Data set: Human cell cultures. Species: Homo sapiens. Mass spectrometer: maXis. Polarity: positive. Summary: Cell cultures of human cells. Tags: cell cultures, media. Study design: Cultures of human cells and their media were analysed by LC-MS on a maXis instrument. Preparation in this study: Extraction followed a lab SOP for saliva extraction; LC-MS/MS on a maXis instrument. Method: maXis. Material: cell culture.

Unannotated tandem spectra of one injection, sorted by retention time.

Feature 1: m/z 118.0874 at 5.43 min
85.947 <276>  114.956 <134>  118.085 <999>

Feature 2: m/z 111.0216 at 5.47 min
87.005 <423>  96.009 <492>  97.009 <711>  98.005 <558>  100.012 <999>  103.943 <362>  106.018 <339>  107.007 <492>  109.014 <771>

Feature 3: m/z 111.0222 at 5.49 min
83.985 <550>  87.006 <479>  88.004 <311>  92.948 <494>  97.021 <459>  98.007 <683>  99.013 <540>  100.013 <999>  100.033 <454>  100.098 <107>  103.880 <500>

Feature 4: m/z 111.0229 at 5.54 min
83.086 <571>  87.008 <638>  88.916 <342>  97.010 <999>  100.017 <961>  101.012 <438>

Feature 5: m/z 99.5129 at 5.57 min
89.510 <999>  99.509 <847>

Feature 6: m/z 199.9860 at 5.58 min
128.951 <403>  129.088 <178>  146.960 <175>  153.960 <191>  158.803 <50>  158.962 <999>  176.965 <65>  177.976 <133>

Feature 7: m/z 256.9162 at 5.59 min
97.065 <177>  97.104 <165>  100.081 <171>  109.101 <189>  113.021 <155>  115.967 <308>  139.106 <159>  140.116 <177>  155.140 <179>  164.121 <157>  233.902 <999>  234.899 <173>  236.936 <161>  237.223 <155>

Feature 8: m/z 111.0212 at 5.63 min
87.005 <826>  91.089 <233>  91.106 <128>  97.011 <789>  106.016 <999>  108.875 <150>  111.022 <796>

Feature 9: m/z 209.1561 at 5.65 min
182.980 <126>  192.181 <153>  209.156 <999>

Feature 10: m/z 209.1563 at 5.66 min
93.072 <171>  112.055 <88>  153.090 <47>  155.167 <116>  184.967 <105>  192.911 <25>  209.156 <999>

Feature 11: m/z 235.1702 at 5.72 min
156.889 <94>  157.189 <73>  174.893 <114>  179.102 <160>  193.901 <94>  195.925 <109>  215.884 <90>  217.887 <82>  219.134 <136>  231.932 <81>  235.170 <999>

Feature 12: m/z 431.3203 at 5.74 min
183.126 <759>  191.178 <406>  217.889 <346>  275.022 <353>  284.187 <511>  316.961 <413>  367.284 <706>  375.198 <390>  377.281 <856>  380.737 <488>  395.285 <804>  412.886 <623>  413.306 <999>  414.313 <706>

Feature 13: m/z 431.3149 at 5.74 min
215.173 <197>  237.047 <180>  266.071 <138>  273.201 <141>  278.221 <189>  282.216 <148>  288.757 <143>  290.251 <160>  348.702 <151>  360.123 <131>  395.315 <134>  404.345 <134>  413.284 <124>  431.311 <999>

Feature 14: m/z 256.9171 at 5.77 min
169.187 <129>  176.856 <262>  192.931 <429>  210.877 <235>  215.881 <353>  215.931 <247>  225.890 <292>  233.798 <167>  233.901 <999>  233.939 <520>  237.220 <201>  240.250 <224>  251.909 <160>  253.915 <258>

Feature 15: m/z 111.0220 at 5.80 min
79.019 <252>  84.944 <95>  87.003 <291>  88.005 <324>  88.028 <258>  89.003 <332>  90.948 <255>  97.011 <180>  97.954 <227>  98.009 <247>  99.017 <258>  100.016 <999>  106.017 <340>  109.020 <703>

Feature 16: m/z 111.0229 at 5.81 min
78.999 <326>  88.006 <773>  91.008 <531>  92.999 <468>  95.932 <410>  97.018 <364>  98.010 <577>  98.959 <234>  99.011 <522>  99.912 <130>  100.015 <999>  106.016 <836>  109.019 <418>  111.021 <974>

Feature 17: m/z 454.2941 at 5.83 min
105.039 <429>  142.022 <264>  184.881 <281>  214.065 <211>  274.955 <211>  307.787 <243>  313.280 <999>  314.289 <264>  315.271 <229>  381.193 <380>  416.819 <271>  430.383 <345>  430.751 <260>  431.846 <232>

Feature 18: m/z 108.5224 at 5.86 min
89.008 <422>  89.614 <42>  90.508 <999>  97.513 <68>  98.020 <323>  98.514 <688>  99.515 <422>  99.533 <380>  99.861 <122>  100.279 <76>  108.520 <501>

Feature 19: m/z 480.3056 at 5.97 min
113.127 <165>  135.009 <93>  155.014 <181>  291.827 <184>  331.066 <91>  341.297 <130>  348.832 <93>  360.743 <83>  429.519 <176>  435.798 <137>  454.999 <128>  462.306 <221>  462.919 <99>  480.309 <999>

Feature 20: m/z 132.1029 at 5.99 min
86.095 <437>  87.102 <274>  93.052 <123>  111.023 <632>  113.962 <168>  115.967 <355>  132.105 <999>

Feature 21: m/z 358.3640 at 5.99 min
277.917 <113>  294.844 <43>  339.234 <84>  340.366 <124>  342.354 <116>  358.368 <999>

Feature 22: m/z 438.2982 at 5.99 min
123.042 <156>  187.104 <160>  198.052 <239>  266.286 <720>  267.277 <216>  284.297 <429>  297.121 <158>  306.220 <121>  334.287 <121>  395.238 <121>  407.150 <178>  418.097 <140>  422.295 <231>  438.302 <999>

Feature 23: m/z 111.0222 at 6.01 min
96.012 <715>  100.011 <999>  101.961 <103>  106.013 <853>

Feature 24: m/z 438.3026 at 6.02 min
132.103 <152>  177.978 <161>  183.150 <225>  238.915 <197>  266.286 <472>  283.266 <280>  284.292 <413>  340.332 <197>  346.966 <166>  347.995 <169>  367.190 <176>  400.008 <195>  416.796 <190>  438.298 <999>

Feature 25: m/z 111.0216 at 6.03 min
79.001 <956>  88.022 <817>  91.008 <999>  97.007 <747>  100.013 <556>  109.022 <756>

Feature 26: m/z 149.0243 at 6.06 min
116.962 <135>  121.030 <199>  126.970 <74>  130.972 <147>  149.027 <999>

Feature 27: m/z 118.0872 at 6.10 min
118.088 <999>  118.129 <123>

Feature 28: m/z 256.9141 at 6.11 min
115.972 <233>  175.155 <185>  210.884 <270>  213.926 <182>  215.889 <520>  217.878 <575>  228.123 <164>  233.895 <999>  233.948 <270>  234.900 <206>  235.871 <206>  235.900 <270>  251.913 <515>  251.949 <303>

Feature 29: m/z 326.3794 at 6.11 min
192.870 <576>  195.105 <459>  233.902 <495>  237.106 <468>  245.864 <585>  245.890 <279>  248.141 <756>  251.102 <936>  269.894 <936>  279.158 <369>  279.904 <999>  280.919 <414>  285.120 <504>  305.044 <405>

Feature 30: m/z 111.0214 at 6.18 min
88.005 <999>  97.007 <740>

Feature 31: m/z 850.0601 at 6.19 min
186.075 <271>  192.152 <352>  209.097 <257>  272.114 <291>  276.128 <284>  291.936 <345>  296.159 <339>  319.936 <274>  432.946 <261>  463.229 <271>  515.003 <359>  785.625 <494>  807.982 <999>  823.629 <532>

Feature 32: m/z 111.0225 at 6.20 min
98.965 <999>  100.908 <365>  101.088 <845>  109.022 <711>

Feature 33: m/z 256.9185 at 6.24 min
95.091 <322>  111.121 <346>  145.125 <248>  156.893 <366>  177.093 <283>  191.103 <374>  195.141 <307>  216.121 <358>  217.863 <275>  228.895 <260>  228.942 <350>  233.896 <999>  243.913 <232>  253.875 <201>

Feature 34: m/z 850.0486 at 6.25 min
121.032 <171>  183.022 <102>  184.074 <322>  185.082 <289>  359.158 <121>  359.945 <109>  399.391 <121>  594.028 <114>  624.975 <115>  650.027 <108>  808.006 <999>  822.174 <196>  825.672 <120>  832.653 <214>

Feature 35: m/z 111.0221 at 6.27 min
87.008 <999>  88.025 <259>  100.062 <160>  109.020 <679>

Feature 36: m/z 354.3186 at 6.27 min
101.063 <240>  104.080 <243>  131.093 <273>  147.085 <304>  169.050 <307>  176.987 <314>  201.158 <260>  293.202 <273>  313.288 <192>  317.208 <199>  331.315 <385>  333.810 <250>  351.832 <206>  354.317 <999>

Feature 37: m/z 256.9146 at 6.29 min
93.069 <312>  171.139 <258>  215.892 <156>  220.224 <60>  230.888 <196>  231.939 <131>  233.904 <537>  235.899 <570>  251.911 <999>  252.914 <255>  253.918 <250>

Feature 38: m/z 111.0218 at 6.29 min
88.010 <999>  91.011 <661>  97.007 <92>  97.027 <669>  97.954 <154>  98.980 <261>  100.013 <730>  107.011 <707>  109.017 <569>

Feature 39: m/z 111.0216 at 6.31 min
87.004 <220>  88.006 <541>  90.881 <62>  90.944 <174>  95.910 <103>  97.010 <857>  99.018 <236>  99.930 <206>  100.016 <999>  100.961 <142>  101.014 <209>  102.092 <76>  108.846 <73>  109.016 <353>

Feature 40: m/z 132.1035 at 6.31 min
86.095 <953>  104.012 <70>  109.138 <95>  111.020 <999>  111.120 <32>  113.963 <238>  115.976 <57>  116.971 <200>

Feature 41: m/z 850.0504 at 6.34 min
120.083 <142>  124.999 <161>  184.077 <217>  315.161 <157>  330.167 <159>  432.943 <170>  488.239 <146>  656.091 <161>  675.992 <170>  807.994 <999>  808.989 <235>  829.034 <379>  831.821 <330>  850.055 <235>

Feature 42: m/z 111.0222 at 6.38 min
79.034 <147>  88.004 <704>  98.961 <434>  100.012 <999>  100.096 <147>

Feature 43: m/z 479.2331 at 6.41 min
123.115 <272>  169.019 <265>  202.965 <244>  261.783 <254>  310.821 <297>  316.807 <240>  341.296 <473>  341.318 <387>  349.062 <372>  421.275 <437>  448.712 <401>  455.553 <383>  464.334 <394>  479.235 <999>

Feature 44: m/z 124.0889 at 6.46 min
123.091 <143>  123.963 <303>  124.090 <999>

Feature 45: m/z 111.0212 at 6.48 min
79.006 <261>  87.004 <192>  88.007 <246>  88.025 <548>  91.009 <414>  95.026 <327>  97.009 <999>  98.006 <363>  100.017 <704>  101.925 <97>  107.011 <241>  109.017 <239>

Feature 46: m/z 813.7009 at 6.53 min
87.974 <26>  98.982 <22>  104.107 <24>  184.073 <999>  185.078 <75>  199.075 <28>  215.141 <29>  297.156 <25>  347.032 <20>  468.518 <46>  810.595 <106>  811.608 <88>  811.664 <48>  813.689 <229>

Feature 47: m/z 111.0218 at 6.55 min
88.005 <509>  88.030 <298>  89.008 <295>  89.065 <233>  91.000 <332>  92.907 <47>  97.012 <977>  98.006 <289>  99.014 <999>  100.015 <744>  100.086 <71>  106.023 <316>  109.019 <593>

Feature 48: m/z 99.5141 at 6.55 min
79.022 <92>  88.006 <51>  99.513 <999>

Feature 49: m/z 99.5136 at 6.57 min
81.518 <548>  88.004 <586>  90.509 <999>  90.864 <71>  99.513 <901>

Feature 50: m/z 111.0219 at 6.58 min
92.949 <224>  98.011 <388>  98.963 <208>  99.881 <82>  100.015 <999>  100.131 <104>  101.007 <359>  101.124 <66>  109.019 <378>

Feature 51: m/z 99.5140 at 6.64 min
90.510 <132>  91.503 <136>  97.512 <218>  99.514 <999>

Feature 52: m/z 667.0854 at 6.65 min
212.058 <184>  212.108 <128>  263.235 <146>  280.925 <128>  311.220 <116>  311.774 <119>  353.228 <235>  369.369 <170>  456.006 <112>  477.997 <103>  527.211 <280>  540.001 <114>  622.034 <999>  665.423 <110>

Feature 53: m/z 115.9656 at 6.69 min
115.965 <999>  116.107 <107>

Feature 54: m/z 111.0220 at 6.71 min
79.022 <297>  87.010 <354>  88.003 <695>  89.004 <308>  97.009 <999>  98.006 <619>  100.013 <638>  106.016 <351>  109.021 <598>  109.036 <408>

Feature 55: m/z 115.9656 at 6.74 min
102.013 <271>  115.964 <999>

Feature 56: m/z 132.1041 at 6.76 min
86.098 <348>  90.517 <191>  99.516 <128>  99.952 <89>  100.517 <221>  108.516 <302>  111.467 <54>  117.519 <86>  132.105 <999>

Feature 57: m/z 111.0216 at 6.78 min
99.515 <999>  99.535 <130>  108.518 <702>  109.024 <54>  109.518 <370>  111.023 <211>

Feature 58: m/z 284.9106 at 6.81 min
141.133 <204>  149.132 <186>  176.034 <178>  202.980 <183>  216.892 <186>  219.014 <259>  224.983 <167>  230.877 <267>  238.892 <191>  245.905 <214>  261.894 <999>  263.897 <473>  281.901 <194>  283.251 <350>

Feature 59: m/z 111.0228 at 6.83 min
78.999 <239>  87.004 <242>  88.003 <604>  89.003 <681>  91.011 <413>  96.011 <253>  97.010 <666>  97.960 <245>  98.004 <109>  99.013 <348>  100.013 <563>  100.070 <221>  109.017 <999>  111.022 <292>

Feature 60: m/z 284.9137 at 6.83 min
158.896 <221>  162.911 <269>  184.885 <225>  230.863 <319>  233.893 <209>  239.189 <168>  243.893 <645>  261.889 <999>  262.904 <326>  263.906 <269>  267.284 <307>  277.903 <212>  283.262 <420>  283.293 <218>

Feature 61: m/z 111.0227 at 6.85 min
88.004 <383>  91.010 <268>  97.011 <999>  97.953 <143>  99.853 <51>  99.875 <86>  99.887 <86>  99.951 <93>  100.015 <488>  101.010 <241>  106.014 <329>  107.015 <133>  109.021 <423>  111.019 <378>

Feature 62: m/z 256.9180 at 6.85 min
96.023 <203>  115.967 <119>  143.000 <158>  143.108 <121>  148.964 <116>  174.899 <180>  210.921 <135>  215.893 <317>  215.930 <117>  233.057 <112>  233.900 <999>  252.930 <142>  253.923 <135>  255.199 <130>

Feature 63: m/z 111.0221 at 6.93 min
88.006 <331>  88.999 <190>  90.012 <251>  91.008 <270>  97.010 <328>  97.952 <268>  98.009 <999>  99.900 <52>  100.014 <607>  101.011 <304>  104.143 <265>  106.016 <585>  109.023 <254>

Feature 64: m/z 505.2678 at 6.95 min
118.047 <275>  136.053 <513>  177.129 <186>  194.980 <178>  255.851 <205>  271.096 <155>  299.957 <208>  307.259 <161>  407.736 <300>  430.803 <186>  457.168 <186>  467.142 <211>  468.840 <166>  505.271 <999>

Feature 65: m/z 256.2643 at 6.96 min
95.085 <102>  97.061 <69>  111.120 <94>  144.135 <73>  174.902 <56>  193.199 <73>  215.891 <109>  221.013 <70>  231.901 <66>  233.897 <368>  245.889 <77>  251.905 <103>  251.930 <51>  256.262 <999>

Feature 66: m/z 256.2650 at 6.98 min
77.016 <25>  88.079 <33>  95.015 <28>  107.089 <28>  144.142 <25>  163.148 <26>  174.854 <26>  177.164 <30>  210.924 <27>  215.886 <45>  233.907 <61>  251.910 <104>  252.902 <24>  256.263 <999>

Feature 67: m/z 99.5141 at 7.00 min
97.011 <999>

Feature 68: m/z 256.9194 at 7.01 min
115.971 <285>  125.126 <224>  166.989 <305>  187.989 <185>  190.000 <230>  192.878 <360>  199.054 <282>  208.016 <149>  215.890 <999>  228.927 <191>  233.871 <178>  233.899 <668>  235.893 <195>  255.124 <185>

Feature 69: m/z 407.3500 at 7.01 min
101.073 <126>  124.997 <163>  184.074 <999>  215.018 <122>  223.065 <176>  237.017 <114>  243.013 <106>  262.261 <98>  264.270 <513>  313.778 <104>  323.844 <147>  357.243 <108>  367.372 <109>  368.785 <101>

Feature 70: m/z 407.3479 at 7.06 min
97.104 <135>  101.061 <150>  131.071 <226>  169.031 <124>  172.996 <169>  184.073 <999>  224.180 <182>  231.014 <128>  237.227 <209>  262.260 <241>  264.269 <604>  333.760 <128>  341.176 <163>  368.729 <206>

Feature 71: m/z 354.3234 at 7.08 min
77.005 <447>  95.013 <313>  99.058 <387>  100.065 <261>  118.075 <443>  163.116 <313>  181.090 <330>  212.860 <404>  328.229 <313>  331.299 <999>  332.310 <452>  333.306 <452>  338.338 <500>  354.318 <839>

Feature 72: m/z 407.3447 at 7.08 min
123.046 <122>  161.024 <153>  184.073 <999>  185.072 <248>  211.027 <159>  249.150 <149>  264.263 <432>  265.239 <236>  285.811 <159>  304.782 <128>  367.033 <195>  371.214 <153>  398.353 <157>  399.342 <192>

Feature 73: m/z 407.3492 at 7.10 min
97.101 <150>  184.074 <999>  210.041 <141>  210.223 <123>  262.252 <173>  262.268 <138>  264.267 <479>  265.263 <114>  363.296 <170>  364.263 <147>  377.305 <147>  398.357 <186>  398.841 <143>  404.854 <177>

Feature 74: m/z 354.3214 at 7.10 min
95.021 <171>  131.087 <131>  163.074 <167>  200.986 <195>  213.172 <123>  261.221 <100>  264.986 <141>  271.987 <127>  299.778 <102>  303.184 <155>  313.315 <145>  313.968 <131>  331.302 <999>  332.306 <312>

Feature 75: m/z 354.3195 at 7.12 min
124.034 <170>  133.975 <259>  141.100 <152>  155.009 <144>  177.126 <142>  185.048 <144>  192.067 <148>  215.996 <160>  295.276 <146>  313.290 <215>  314.288 <235>  331.304 <999>  332.295 <239>  343.280 <166>

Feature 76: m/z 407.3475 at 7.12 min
184.073 <999>  185.075 <328>  199.002 <144>  218.868 <213>  223.003 <104>  225.060 <94>  245.833 <115>  264.271 <692>  265.232 <204>  282.284 <142>  288.861 <138>  339.212 <152>  342.809 <67>  398.345 <186>

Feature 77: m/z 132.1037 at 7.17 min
86.096 <242>  100.018 <258>  112.965 <167>  114.955 <205>  115.967 <256>  116.972 <155>  132.101 <999>

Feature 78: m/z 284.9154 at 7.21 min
79.060 <221>  127.090 <322>  220.868 <149>  233.897 <528>  240.155 <155>  240.875 <233>  244.979 <191>  247.241 <265>  261.893 <194>  263.893 <543>  265.252 <215>  279.906 <999>  283.151 <206>  283.219 <134>

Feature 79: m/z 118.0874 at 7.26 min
118.086 <999>

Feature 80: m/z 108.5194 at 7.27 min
89.507 <247>  98.012 <200>  99.513 <999>  100.015 <284>  100.511 <339>  108.521 <477>

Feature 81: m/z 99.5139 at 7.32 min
83.090 <657>  89.003 <597>  97.012 <999>

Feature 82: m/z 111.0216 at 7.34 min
79.002 <140>  88.002 <398>  91.991 <251>  97.009 <355>  98.963 <118>  100.013 <324>  100.036 <36>  100.962 <121>  109.022 <999>  111.022 <457>

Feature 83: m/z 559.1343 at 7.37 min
158.984 <585>  166.065 <804>  187.996 <617>  224.060 <577>  278.900 <528>  303.017 <536>  329.990 <804>  369.825 <520>  373.105 <999>  503.330 <520>  519.143 <536>  529.710 <585>  547.497 <723>  549.221 <666>

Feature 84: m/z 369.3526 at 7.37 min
91.057 <117>  95.090 <90>  125.129 <112>  149.128 <132>  186.103 <101>  189.159 <99>  215.174 <104>  219.208 <90>  233.216 <111>  259.247 <101>  322.916 <90>  367.284 <97>  367.366 <96>  369.347 <999>

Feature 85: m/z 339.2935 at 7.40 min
83.047 <999>  141.165 <793>  183.062 <618>  233.234 <717>  263.158 <496>  265.105 <404>  291.117 <267>  294.124 <458>  323.193 <328>  331.212 <663>  337.179 <488>

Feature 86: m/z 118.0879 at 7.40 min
117.959 <231>  117.976 <99>  118.087 <999>

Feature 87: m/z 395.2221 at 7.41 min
142.997 <276>  159.035 <172>  170.995 <318>  184.073 <999>  185.016 <182>  313.170 <328>  331.174 <612>  349.184 <694>  367.193 <521>  372.206 <717>  373.198 <184>  374.193 <249>  375.192 <221>  385.322 <260>

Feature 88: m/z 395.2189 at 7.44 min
116.985 <241>  184.074 <999>  185.079 <262>  256.921 <188>  264.265 <447>  313.819 <155>  333.839 <169>  351.833 <158>  354.194 <165>  356.180 <174>  367.194 <510>  372.198 <183>  385.347 <223>  393.343 <225>

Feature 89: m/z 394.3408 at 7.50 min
155.009 <134>  158.997 <199>  184.072 <999>  185.049 <108>  235.130 <144>  252.237 <136>  262.257 <114>  264.270 <279>  265.263 <191>  323.335 <142>  324.914 <183>  331.838 <128>  349.201 <142>  356.089 <130>

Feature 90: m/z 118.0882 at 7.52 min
117.967 <276>  118.088 <999>  118.143 <52>

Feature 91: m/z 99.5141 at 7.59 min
88.004 <143>  90.509 <106>  97.011 <665>  99.515 <999>
